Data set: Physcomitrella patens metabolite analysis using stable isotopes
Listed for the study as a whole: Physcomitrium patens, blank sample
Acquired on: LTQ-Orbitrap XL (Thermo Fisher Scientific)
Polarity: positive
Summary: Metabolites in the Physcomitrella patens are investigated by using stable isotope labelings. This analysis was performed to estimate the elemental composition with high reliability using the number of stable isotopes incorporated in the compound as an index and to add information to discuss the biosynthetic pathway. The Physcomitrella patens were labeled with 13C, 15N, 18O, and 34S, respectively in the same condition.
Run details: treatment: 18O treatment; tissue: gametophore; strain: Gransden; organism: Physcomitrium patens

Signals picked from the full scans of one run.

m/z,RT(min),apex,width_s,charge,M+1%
730.406,15.23,1.9e4,5,-,-
134.108,15.23,1.7e4,13,-,-
578.830,15.23,1.7e4,20,-,-
188.654,15.23,1.7e4,16,-,-
188.607,15.23,1.6e4,18,-,-
188.658,15.23,1.6e4,16,-,-
340.322,15.25,4.8e4,13,-,-
170.175,15.25,3.5e4,19,2,38
170.187,15.25,3.5e4,13,2,19
170.132,15.25,3.2e4,13,-,-
578.642,15.25,2.9e4,8,-,-
170.099,15.25,2.1e4,14,3,37
170.221,15.25,2.0e4,11,-,-
397.134,15.25,1.9e4,10,-,-
578.663,15.25,1.7e4,24,-,-
195.145,15.28,1.1e5,14,-,-
389.300,15.28,3.9e4,11,-,-
389.279,15.28,3.7e4,10,-,-
133.086,15.28,2.9e4,8,-,-
389.304,15.28,2.8e4,10,-,-
780.384,15.28,1.8e4,5,-,-
389.272,15.28,1.7e4,10,-,-
170.659,15.31,1.2e5,5,1,18
288.171,15.31,6.8e4,11,1,14
115.075,15.31,4.7e4,10,-,-
330.218,15.31,4.3e4,11,-,-
342.215,15.31,3.2e4,6,-,-
633.443,15.31,2.6e4,6,-,-
559.177,15.31,2.3e4,7,-,-
683.422,15.31,1.6e4,6,-,-
479.187,15.33,1.3e5,8,2,30
196.157,15.33,1.0e5,21,2,23
957.367,15.33,8.7e4,10,1,44
389.283,15.33,3.9e4,13,-,-
408.144,15.33,3.6e4,8,-,-
195.163,15.33,2.9e4,12,-,-
195.654,15.33,2.6e4,10,-,-
391.307,15.33,2.1e4,23,-,-
190.086,15.33,1.7e4,8,-,-
505.214,15.36,1.4e5,8,1,18
180.144,15.36,1.1e5,10,2,20
306.166,15.36,7.0e4,8,1,12
242.085,15.36,4.8e4,10,-,-
244.089,15.36,2.1e4,8,-,-
238.191,15.39,7.1e4,12,1,10
406.135,15.39,2.7e4,9,-,-
411.235,15.39,2.3e4,10,-,-
339.293,15.39,1.6e4,9,-,-
418.080,15.45,1.2e5,11,1,17
420.085,15.45,9.1e4,10,1,16
424.093,15.45,1.9e4,11,-,-
414.161,15.48,8.3e4,11,1,15
379.124,15.48,6.1e4,8,1,16
422.089,15.48,3.8e4,11,1,19
361.113,15.48,2.8e4,8,-,-
634.257,15.48,2.8e4,11,1,22
397.134,15.48,1.6e4,11,-,-
416.302,15.51,1.2e5,13,1,21
371.316,15.51,4.0e4,1280,-,-
316.085,15.55,6.3e4,9,-,-
388.117,15.55,1.6e4,11,-,-
485.359,15.59,1.1e5,10,1,24
359.281,15.59,9.7e4,12,1,21
135.102,15.59,3.6e4,10,-,-
163.152,15.59,2.3e4,13,2,15
333.202,15.59,2.0e4,19,-,-
233.150,15.59,1.9e4,10,-,-
189.123,15.64,2.2e4,11,-,-
448.204,15.64,1.8e4,10,-,-
361.077,15.68,7.3e4,10,1,14
436.342,15.68,4.1e4,36,-,-
571.180,15.68,3.2e4,13,-,-
771.314,15.68,1.6e4,10,-,-
345.265,15.73,1.2e5,10,1,19
377.648,15.73,4.5e4,10,2,30
569.209,15.73,3.2e4,10,1,25
479.187,15.73,2.0e4,10,-,-
416.232,15.73,2.0e4,10,-,-
276.108,15.73,1.7e4,13,-,-
262.129,15.73,1.7e4,10,-,-
173.136,15.77,1.3e5,15,2,24
256.850,15.77,4.9e4,10,3,36
315.119,15.77,4.1e4,12,1,14
203.139,15.77,2.9e4,15,-,-
603.216,15.77,1.8e4,10,1,24
384.772,15.77,1.8e4,7,2,36
214.655,15.81,4.7e4,12,2,16
428.302,15.81,2.4e4,12,1,21
113.133,15.81,2.1e4,26,-,-
462.161,15.84,8.4e4,10,1,17
147.044,15.84,2.9e4,9,-,-
466.169,15.84,2.7e4,10,-,-
515.187,15.88,6.4e4,8,1,26
604.144,15.88,1.8e4,8,-,-
606.149,15.88,1.7e4,8,-,-
265.112,15.88,1.7e4,10,-,-
221.170,15.91,2.1e4,9,-,-
311.160,15.91,2.1e4,7,-,-
315.108,15.94,1.0e5,8,1,12
279.086,15.94,3.9e4,10,-,-
